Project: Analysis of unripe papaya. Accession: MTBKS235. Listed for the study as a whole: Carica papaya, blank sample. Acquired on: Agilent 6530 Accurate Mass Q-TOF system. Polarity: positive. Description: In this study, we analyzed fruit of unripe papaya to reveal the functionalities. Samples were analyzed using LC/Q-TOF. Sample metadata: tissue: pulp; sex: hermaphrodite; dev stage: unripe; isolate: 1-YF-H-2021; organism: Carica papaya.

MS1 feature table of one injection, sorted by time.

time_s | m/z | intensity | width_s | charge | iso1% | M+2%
131 | 233.981 | 1.3e3 | 7 | - | - | -
131 | 178.108 | 2.3e3 | 3 | - | - | -
131 | 225.072 | 1.8e3 | 3 | - | - | -
131 | 398.992 | 1.7e3 | 2 | - | - | -
131 | 168.056 | 1.5e3 | 2 | - | - | -
131 | 143.026 | 4.0e3 | 7 | - | - | -
131 | 279.121 | 2.6e3 | 3 | - | - | -
131 | 205.042 | 2.1e3 | 2 | - | - | -
131 | 220.026 | 1.4e3 | 2 | - | - | -
131 | 157.016 | 1.8e3 | 6 | - | - | -
131 | 131.045 | 1.7e3 | 3 | - | - | -
132 | 117.057 | 2.3e3 | 2 | - | - | -
132 | 415.057 | 1.9e3 | 3 | - | - | -
132 | 131.047 | 1.6e3 | 7 | - | - | -
132 | 400.093 | 1.4e3 | 4 | - | - | -
132 | 122.537 | 1.4e3 | 7 | - | - | -
132 | 325.116 | 2.9e3 | 2 | 1 | 35 | -
132 | 191.042 | 2.6e3 | 4 | - | - | -
132 | 151.033 | 1.5e3 | 6 | - | - | -
132 | 292.109 | 1.5e3 | 2 | - | - | -
132 | 252.111 | 1.4e3 | 2 | - | - | -
132 | 113.532 | 1.3e3 | 7 | - | - | -
132 | 349.064 | 1.3e3 | 3 | - | - | -
132 | 291.119 | 2.7e3 | 4 | - | - | -
132 | 398.988 | 1.7e3 | 3 | - | - | -
132 | 190.110 | 1.6e3 | 5 | - | - | -
132 | 251.044 | 1.5e3 | 5 | - | - | -
132 | 174.970 | 1.3e3 | 11 | - | - | -
132 | 291.124 | 3.1e3 | 3 | - | - | -
132 | 280.995 | 2.8e3 | 9 | - | - | -
132 | 205.118 | 2.5e3 | 4 | - | - | -
132 | 468.131 | 2.4e3 | 5 | - | - | -
132 | 463.070 | 2.1e3 | 3 | - | - | -
133 | 143.029 | 3.5e3 | 2 | - | - | -
133 | 351.176 | 3.2e3 | 5 | - | - | -
133 | 265.025 | 2.5e3 | 4 | - | - | -
133 | 139.047 | 1.9e3 | 2 | - | - | -
133 | 367.171 | 1.9e3 | 2 | - | - | -
133 | 124.028 | 1.5e3 | 4 | - | - | -
133 | 161.047 | 2.4e3 | 6 | - | - | -
133 | 497.055 | 2.4e3 | 3 | - | - | -
133 | 117.061 | 1.4e3 | 3 | - | - | -
133 | 97.969 | 1.3e3 | 8 | - | - | -
133 | 158.969 | 2.7e3 | 2 | - | - | -
134 | 136.060 | 2.4e3 | 4 | - | - | -
134 | 110.010 | 3.6e3 | 8 | - | - | -
134 | 211.076 | 2.1e3 | 7 | - | - | -
134 | 122.963 | 1.3e3 | 2 | - | - | -
134 | 287.031 | 1.6e3 | 1 | - | - | -
135 | 234.133 | 4.1e3 | 2 | - | - | -
135 | 143.033 | 1.8e3 | 3 | - | - | -
135 | 369.158 | 1.3e3 | 4 | - | - | -
135 | 318.093 | 1.3e3 | 3 | - | - | -
135 | 234.131 | 3.7e3 | 5 | - | - | -
135 | 161.058 | 2.2e3 | 2 | - | - | -
135 | 168.060 | 1.4e3 | 1 | - | - | -
135 | 112.081 | 1.4e3 | 2 | - | - | -
135 | 162.075 | 3.3e3 | 6 | - | - | -
135 | 517.126 | 2.4e3 | 2 | - | - | -
135 | 353.038 | 2.2e3 | 16 | - | - | -
135 | 288.069 | 2.1e3 | 2 | - | - | -
135 | 502.117 | 2.0e3 | 3 | - | - | -
135 | 328.158 | 1.5e3 | 3 | - | - | -
135 | 199.024 | 1.5e3 | 2 | - | - | -
135 | 392.155 | 1.4e3 | 5 | - | - | -
136 | 205.035 | 3.6e3 | 2 | - | - | -
136 | 148.062 | 3.4e3 | 6 | - | - | -
136 | 342.137 | 3.3e3 | 3 | - | - | -
136 | 379.107 | 2.5e3 | 6 | - | - | -
136 | 173.092 | 2.4e3 | 4 | - | - | -
136 | 265.104 | 1.9e3 | 7 | - | - | -
136 | 335.144 | 1.7e3 | 3 | - | - | -
136 | 392.148 | 1.5e3 | 2 | - | - | -
136 | 468.123 | 1.4e3 | 3 | - | - | -
136 | 284.095 | 3.2e3 | 2 | - | - | -
136 | 129.018 | 2.6e3 | 6 | - | - | -
136 | 148.093 | 2.4e3 | 7 | - | - | -
136 | 324.129 | 1.9e3 | 4 | - | - | -
136 | 203.134 | 1.7e3 | 3 | - | - | -
136 | 278.572 | 1.4e3 | 3 | - | - | -
136 | 148.059 | 3.7e3 | 2 | - | - | -
136 | 379.101 | 3.4e3 | 4 | - | - | -
136 | 339.057 | 3.2e3 | 2 | - | - | -
136 | 219.133 | 3.1e3 | 4 | - | - | -
136 | 338.150 | 2.6e3 | 2 | - | - | -
136 | 428.172 | 2.3e3 | 2 | 1 | 35 | -
136 | 95.012 | 2.0e3 | 4 | - | - | -
136 | 352.156 | 1.9e3 | 5 | - | - | -
136 | 212.121 | 1.8e3 | 2 | - | - | -
136 | 300.128 | 1.8e3 | 4 | - | - | -
136 | 460.194 | 1.8e3 | 3 | - | - | -
136 | 181.074 | 1.8e3 | 1 | - | - | -
136 | 340.124 | 1.6e3 | 4 | - | - | -
136 | 330.114 | 1.6e3 | 2 | - | - | -
136 | 283.137 | 1.4e3 | 2 | - | - | -
136 | 775.211 | 2.7e3 | 4 | 1 | 29 | -
136 | 364.114 | 2.2e3 | 2 | - | - | -
136 | 155.082 | 2.0e3 | 3 | - | - | -
136 | 243.062 | 1.6e3 | 2 | - | - | -
136 | 167.021 | 1.6e3 | 3 | - | - | -
136 | 55.055 | 1.5e3 | 3 | - | - | -
136 | 319.053 | 1.4e3 | 4 | - | - | -
136 | 149.046 | 1.3e3 | 2 | - | - | -
137 | 219.093 | 3.7e3 | 3 | - | - | -
137 | 172.096 | 3.1e3 | 3 | - | - | -
137 | 233.059 | 2.6e3 | 3 | - | - | -
137 | 172.975 | 2.5e3 | 3 | - | - | -
137 | 425.047 | 2.5e3 | 2 | - | - | -
137 | 247.127 | 2.3e3 | 4 | - | - | -
137 | 292.115 | 2.2e3 | 3 | - | - | -
137 | 288.064 | 2.1e3 | 3 | - | - | -
137 | 217.019 | 2.0e3 | 3 | - | - | -
137 | 381.077 | 2.0e3 | 3 | - | - | -
137 | 364.190 | 1.6e3 | 3 | - | - | -
137 | 89.024 | 1.6e3 | 4 | - | - | -
137 | 101.060 | 1.4e3 | 4 | - | - | -
137 | 469.133 | 3.2e3 | 5 | - | - | -
137 | 154.007 | 3.1e3 | 2 | - | - | -
137 | 291.118 | 3.0e3 | 4 | - | - | -
137 | 212.125 | 2.0e3 | 3 | - | - | -
137 | 352.162 | 1.9e3 | 4 | - | - | -
137 | 245.117 | 1.7e3 | 3 | - | - | -
137 | 207.059 | 1.7e3 | 2 | - | - | -
137 | 383.165 | 1.5e3 | 3 | - | - | -
137 | 139.041 | 1.3e3 | 4 | - | - | -
137 | 233.115 | 2.9e3 | 4 | - | - | -
137 | 323.145 | 2.1e3 | 7 | - | - | -
137 | 155.079 | 1.6e3 | 2 | - | - | -
137 | 330.062 | 3.7e3 | 3 | - | - | -
137 | 160.031 | 3.0e3 | 11 | - | - | -
137 | 146.029 | 2.6e3 | 4 | - | - | -
137 | 157.008 | 1.6e3 | 1 | - | - | -
137 | 230.993 | 1.4e3 | 1 | - | - | -
137 | 377.010 | 1.3e3 | 3 | - | - | -
137 | 199.024 | 1.2e3 | 2 | - | - | -
138 | 131.000 | 3.3e3 | 5 | - | - | -
138 | 300.121 | 2.5e3 | 5 | - | - | -
138 | 315.098 | 1.8e3 | 2 | - | - | -
138 | 452.132 | 1.3e3 | 3 | - | - | -
138 | 360.150 | 4.2e3 | 4 | - | - | -
138 | 342.141 | 3.4e3 | 2 | - | - | -
138 | 425.042 | 3.3e3 | 15 | - | - | -
138 | 324.004 | 1.8e3 | 2 | - | - | -
138 | 123.052 | 1.4e3 | 7 | - | - | -
138 | 100.008 | 1.3e3 | 5 | - | - | -
138 | 330.059 | 3.7e3 | 3 | - | - | -
138 | 395.165 | 2.3e3 | 3 | - | - | -
138 | 229.155 | 2.3e3 | 3 | - | - | -
138 | 124.017 | 1.3e3 | 4 | - | - | -
138 | 154.010 | 4.0e3 | 3 | - | - | -
138 | 338.066 | 3.7e3 | 3 | - | - | -
139 | 148.067 | 3.1e3 | 3 | - | - | -
139 | 441.024 | 1.9e3 | 6 | - | - | -
139 | 244.028 | 1.7e3 | 8 | - | - | -
139 | 473.080 | 1.3e3 | 14 | - | - | -
139 | 339.057 | 3.3e3 | 15 | - | - | -
139 | 224.081 | 3.1e3 | 2 | - | - | -
139 | 517.123 | 2.4e3 | 7 | - | - | -
139 | 168.018 | 1.8e3 | 7 | - | - | -
139 | 247.036 | 1.6e3 | 2 | - | - | -
139 | 237.969 | 1.4e3 | 7 | - | - | -
139 | 104.071 | 1.3e3 | 7 | - | - | -
139 | 203.053 | 3.0e3 | 2 | - | - | -
139 | 217.023 | 2.2e3 | 6 | - | - | -
139 | 183.051 | 1.9e3 | 5 | - | - | -
139 | 301.017 | 1.9e3 | 5 | - | - | -
139 | 266.252 | 1.4e3 | 7 | - | - | -
139 | 200.043 | 2.9e3 | 6 | - | - | -
139 | 146.088 | 2.0e3 | 4 | - | - | -
139 | 157.007 | 1.6e3 | 2 | - | - | -
139 | 370.012 | 1.6e3 | 5 | - | - | -
139 | 204.087 | 1.4e3 | 2 | - | - | -
139 | 277.032 | 1.4e3 | 2 | - | - | -
139 | 151.052 | 1.3e3 | 3 | - | - | -
140 | 244.116 | 2.1e3 | 2 | - | - | -
140 | 487.066 | 1.4e3 | 4 | - | - | -
140 | 332.961 | 1.4e3 | 3 | - | - | -
140 | 128.038 | 1.3e3 | 6 | - | - | -
140 | 368.003 | 2.9e3 | 1 | - | - | -
140 | 377.007 | 1.5e3 | 4 | - | - | -
140 | 294.012 | 1.5e3 | 1 | - | - | -
140 | 126.969 | 1.4e3 | 19 | - | - | -
140 | 131.008 | 2.3e3 | 2 | - | - | -
140 | 922.009 | 1.6e3 | 6 | - | - | -
140 | 240.077 | 1.6e3 | 2 | - | - | -
141 | 435.032 | 3.8e3 | 13 | - | - | -
141 | 184.074 | 1.5e3 | 2 | - | - | -
141 | 332.967 | 1.4e3 | 4 | - | - | -
141 | 277.037 | 1.5e3 | 6 | - | - | -
141 | 215.040 | 1.4e3 | 3 | - | - | -
141 | 324.010 | 1.9e3 | 8 | - | - | -
141 | 259.092 | 2.8e3 | 11 | - | - | -
141 | 487.058 | 1.9e3 | 11 | - | - | -
141 | 157.009 | 1.8e3 | 9 | - | - | -
141 | 208.065 | 1.8e3 | 6 | - | - | -
141 | 451.011 | 1.4e3 | 4 | - | - | -
142 | 301.010 | 1.9e3 | 6 | - | - | -
142 | 116.034 | 1.3e3 | 5 | - | - | -
142 | 204.085 | 1.3e3 | 6 | - | - | -
142 | 189.040 | 3.0e3 | 3 | - | - | -
142 | 192.055 | 2.2e3 | 3 | - | - | -
142 | 294.111 | 1.7e3 | 1 | - | - | -
142 | 207.056 | 1.5e3 | 5 | - | - | -
142 | 254.967 | 3.7e3 | 4 | - | - | -
142 | 330.055 | 1.3e3 | 1 | - | - | -
142 | 231.982 | 1.3e3 | 3 | - | - | -
143 | 368.004 | 2.7e3 | 4 | - | - | -
143 | 128.951 | 1.9e3 | 6 | - | - | -
143 | 252.104 | 1.3e3 | 5 | - | - | -
143 | 172.976 | 4.1e3 | 17 | - | - | -
143 | 388.992 | 2.9e3 | 14 | - | - | -
143 | 218.133 | 1.4e3 | 2 | - | - | -
143 | 181.087 | 1.3e3 | 6 | - | - | -
144 | 242.089 | 4.0e3 | 8 | - | - | -
144 | 208.062 | 1.8e3 | 5 | - | - | -
144 | 184.070 | 1.4e3 | 7 | - | - | -
144 | 481.072 | 1.3e3 | 12 | - | - | -
144 | 242.085 | 3.7e3 | 3 | - | - | -
144 | 116.032 | 1.4e3 | 2 | - | - | -
145 | 240.073 | 1.6e3 | 3 | - | - | -
145 | 278.113 | 1.4e3 | 2 | - | - | -
145 | 126.041 | 1.6e3 | 7 | - | - | -
145 | 162.070 | 1.3e3 | 2 | - | - | -
145 | 238.080 | 2.3e3 | 6 | - | - | -
145 | 100.009 | 1.4e3 | 10 | - | - | -
145 | 218.135 | 1.4e3 | 5 | - | - | -
145 | 250.127 | 3.1e3 | 11 | - | - | -
145 | 301.012 | 1.8e3 | 3 | - | - | -
145 | 342.140 | 1.6e3 | 1 | - | - | -
145 | 237.968 | 1.4e3 | 9 | - | - | -
146 | 224.076 | 3.3e3 | 4 | - | - | -
146 | 404.973 | 1.6e3 | 2 | - | - | -
146 | 291.110 | 2.0e3 | 4 | - | - | -
146 | 441.018 | 2.0e3 | 11 | - | - | -
146 | 332.957 | 1.6e3 | 3 | - | - | -
146 | 101.016 | 1.6e3 | 11 | - | - | -
146 | 124.016 | 1.5e3 | 6 | - | - | -
146 | 203.003 | 4.1e3 | 18 | 1 | 24 | 26
146 | 286.918 | 1.6e3 | 5 | - | - | -
146 | 338.152 | 1.3e3 | 3 | - | - | -
146 | 200.041 | 2.3e3 | 3 | - | - | -
146 | 215.039 | 1.7e3 | 4 | - | - | -
146 | 207.052 | 1.5e3 | 2 | - | - | -
147 | 263.014 | 2.4e3 | 7 | - | - | -
147 | 517.119 | 1.4e3 | 4 | - | - | -
147 | 146.082 | 1.3e3 | 4 | - | - | -
147 | 160.032 | 2.6e3 | 7 | - | - | -
147 | 404.969 | 1.7e3 | 4 | - | - | -
147 | 451.008 | 1.6e3 | 9 | - | - | -
147 | 154.008 | 3.9e3 | 10 | - | - | -
147 | 217.021 | 1.9e3 | 8 | - | - | -
147 | 207.055 | 1.6e3 | 2 | - | - | -
148 | 254.970 | 3.7e3 | 7 | - | - | -
148 | 425.038 | 2.5e3 | 4 | - | - | -
148 | 143.033 | 1.8e3 | 8 | - | - | -
148 | 82.015 | 1.6e3 | 16 | - | - | -
148 | 220.085 | 1.3e3 | 3 | - | - | -
148 | 471.089 | 3.5e3 | 4 | - | - | -
148 | 310.126 | 2.3e3 | 1 | - | - | -
148 | 134.075 | 1.8e3 | 1 | - | - | -
148 | 220.081 | 1.8e3 | 3 | - | - | -
148 | 174.080 | 1.4e3 | 1 | - | - | -
148 | 148.067 | 1.4e3 | 3 | - | - | -
148 | 146.024 | 2.5e3 | 3 | - | - | -
148 | 168.014 | 1.6e3 | 3 | - | - | -
148 | 517.124 | 1.3e3 | 2 | - | - | -
148 | 231.983 | 1.3e3 | 3 | - | - | -
148 | 312.114 | 4.1e3 | 9 | - | - | -
148 | 224.079 | 3.6e3 | 10 | - | - | -
148 | 338.067 | 2.7e3 | 6 | - | - | -
148 | 291.118 | 1.9e3 | 3 | - | - | -
148 | 126.041 | 1.7e3 | 7 | - | - | -
148 | 146.089 | 1.5e3 | 2 | - | - | -
148 | 286.927 | 1.5e3 | 3 | - | - | -
149 | 169.035 | 4.0e3 | 17 | - | - | -
149 | 184.073 | 1.5e3 | 6 | - | - | -
149 | 277.974 | 1.5e3 | 3 | - | - | -
149 | 338.061 | 2.4e3 | 3 | - | - | -
149 | 301.008 | 1.7e3 | 1 | - | - | -
149 | 259.092 | 2.2e3 | 15 | - | - | -
149 | 151.045 | 2.0e3 | 2 | - | - | -
149 | 174.076 | 1.6e3 | 3 | - | - | -
149 | 129.017 | 1.5e3 | 2 | - | - | -
149 | 152.021 | 3.9e3 | 18 | - | - | -
149 | 160.028 | 2.3e3 | 2 | - | - | -
149 | 200.038 | 2.0e3 | 2 | - | - | -
149 | 136.025 | 1.9e3 | 20 | - | - | -
149 | 183.048 | 1.5e3 | 7 | - | - | -
149 | 137.026 | 1.3e3 | 9 | - | - | -
149 | 199.027 | 1.3e3 | 2 | - | - | -
150 | 242.086 | 3.9e3 | 4 | - | - | -
150 | 487.062 | 1.7e3 | 6 | - | - | -
150 | 247.032 | 1.5e3 | 2 | - | - | -
150 | 332.961 | 1.5e3 | 5 | - | - | -
150 | 238.084 | 1.4e3 | 2 | - | - | -
150 | 360.148 | 1.9e3 | 7 | - | - | -
150 | 215.041 | 1.8e3 | 7 | - | - | -
150 | 134.076 | 1.3e3 | 2 | - | - | -
150 | 292.020 | 2.8e3 | 3 | - | - | -
150 | 186.074 | 1.8e3 | 2 | - | - | -
150 | 162.074 | 1.7e3 | 19 | - | - | -
150 | 168.046 | 1.6e3 | 8 | - | - | -
150 | 122.963 | 1.5e3 | 8 | - | - | -
150 | 353.042 | 2.1e3 | 4 | - | - | -
151 | 248.114 | 3.5e3 | 6 | - | - | -
151 | 113.964 | 3.3e3 | 27 | - | - | -
151 | 250.129 | 2.6e3 | 7 | - | - | -
151 | 128.037 | 1.4e3 | 11 | - | - | -
151 | 206.066 | 2.9e3 | 3 | - | - | -
151 | 130.084 | 2.3e3 | 3 | - | - | -
151 | 267.129 | 2.8e3 | 5 | - | - | -
151 | 263.019 | 1.9e3 | 2 | - | - | -
151 | 294.112 | 1.6e3 | 5 | - | - | -
152 | 310.122 | 2.6e3 | 5 | - | - | -
152 | 123.015 | 1.6e3 | 1 | - | - | -
152 | 99.044 | 1.6e3 | 15 | - | - | -
152 | 148.064 | 1.3e3 | 2 | - | - | -
152 | 189.039 | 3.6e3 | 14 | - | - | -
152 | 277.034 | 1.9e3 | 8 | - | - | -
152 | 307.079 | 3.4e3 | 4 | - | - | -
153 | 307.085 | 3.3e3 | 2 | - | - | -
153 | 143.034 | 1.9e3 | 3 | - | - | -
153 | 204.084 | 1.4e3 | 4 | - | - | -
153 | 294.108 | 1.3e3 | 4 | - | - | -
153 | 360.153 | 1.6e3 | 2 | - | - | -
153 | 151.051 | 2.4e3 | 4 | - | - | -
154 | 263.018 | 1.7e3 | 3 | - | - | -
154 | 221.064 | 1.6e3 | 5 | - | - | -
154 | 119.033 | 1.4e3 | 8 | - | - | -
154 | 186.077 | 1.4e3 | 2 | - | - | -
154 | 248.111 | 3.5e3 | 4 | - | - | -
154 | 140.958 | 1.3e3 | 6 | - | - | -
155 | 210.063 | 1.4e3 | 2 | - | - | -
155 | 344.133 | 2.4e3 | 4 | - | - | -
155 | 131.042 | 1.4e3 | 2 | - | - | -
156 | 307.084 | 3.9e3 | 3 | - | - | -
156 | 206.068 | 3.6e3 | 2 | - | - | -
156 | 151.048 | 2.7e3 | 2 | - | - | -
156 | 157.013 | 1.3e3 | 2 | - | - | -
156 | 158.968 | 4.1e3 | 6 | - | - | -
156 | 277.101 | 2.6e3 | 8 | - | - | -
157 | 470.147 | 3.1e3 | 8 | - | - | -
157 | 301.013 | 2.0e3 | 7 | - | - | -
157 | 207.052 | 1.4e3 | 5 | - | - | -
157 | 344.136 | 3.2e3 | 1 | 1 | 20 | -
157 | 183.051 | 2.1e3 | 2 | - | - | -
157 | 200.043 | 1.8e3 | 16 | - | - | -
157 | 192.055 | 1.9e3 | 7 | - | - | -
157 | 161.976 | 1.4e3 | 22 | - | - | -
158 | 144.065 | 2.1e3 | 19 | - | - | -
158 | 175.019 | 1.8e3 | 2 | - | - | -
158 | 204.085 | 1.3e3 | 2 | - | - | -
158 | 337.156 | 2.3e3 | 2 | - | - | -
158 | 183.050 | 2.1e3 | 5 | - | - | -
158 | 307.080 | 3.3e3 | 2 | - | - | -
159 | 202.999 | 2.7e3 | 4 | - | - | -
159 | 224.080 | 2.5e3 | 5 | - | - | -
159 | 115.039 | 1.8e3 | 7 | - | - | -
159 | 130.969 | 1.4e3 | 7 | - | - | -
159 | 262.130 | 1.3e3 | 3 | - | - | -
159 | 254.971 | 1.2e3 | 3 | - | - | -
159 | 218.138 | 2.0e3 | 10 | - | - | -
159 | 186.076 | 1.6e3 | 5 | - | - | -
159 | 152.026 | 1.4e3 | 2 | - | - | -
159 | 280.992 | 1.8e3 | 2 | - | - | -
159 | 200.125 | 1.8e3 | 2 | - | - | -
159 | 267.127 | 2.2e3 | 10 | - | - | -
159 | 250.126 | 1.7e3 | 6 | - | - | -
159 | 157.013 | 1.6e3 | 12 | - | - | -
160 | 189.038 | 3.4e3 | 10 | - | - | -
160 | 248.110 | 2.4e3 | 11 | - | - | -
160 | 264.108 | 1.4e3 | 3 | - | - | -
160 | 219.028 | 3.0e3 | 2 | - | - | -
160 | 280.997 | 1.7e3 | 5 | - | - | -
160 | 192.059 | 1.4e3 | 2 | - | - | -
161 | 224.084 | 2.0e3 | 2 | - | - | -
161 | 186.073 | 1.5e3 | 3 | - | - | -
161 | 312.114 | 2.3e3 | 1 | - | - | -
161 | 112.006 | 1.6e3 | 25 | - | - | -
161 | 249.046 | 3.8e3 | 24 | 1 | 26 | -
161 | 320.091 | 1.3e3 | 3 | - | - | -
161 | 265.023 | 1.6e3 | 16 | - | - | -
162 | 152.033 | 1.7e3 | 1 | - | - | -
162 | 151.950 | 1.4e3 | 8 | - | - | -
162 | 158.002 | 2.0e3 | 18 | - | - | -
162 | 200.127 | 2.7e3 | 9 | - | - | -
162 | 264.106 | 1.5e3 | 4 | - | - | -
162 | 169.045 | 1.3e3 | 4 | - | - | -
163 | 219.024 | 2.0e3 | 1 | - | - | -
163 | 152.030 | 1.3e3 | 2 | - | - | -
163 | 224.075 | 1.8e3 | 3 | - | - | -
163 | 182.984 | 1.5e3 | 5 | - | - | -
163 | 128.953 | 1.8e3 | 25 | - | - | -
164 | 310.095 | 3.1e3 | 3 | - | - | -
164 | 150.059 | 1.8e3 | 6 | - | - | -
164 | 193.039 | 1.3e3 | 3 | - | - | -
164 | 251.064 | 1.5e3 | 6 | - | - | -
164 | 326.124 | 1.3e3 | 9 | - | - | -
164 | 277.100 | 1.8e3 | 2 | - | - | -
164 | 182.980 | 1.4e3 | 6 | - | - | -
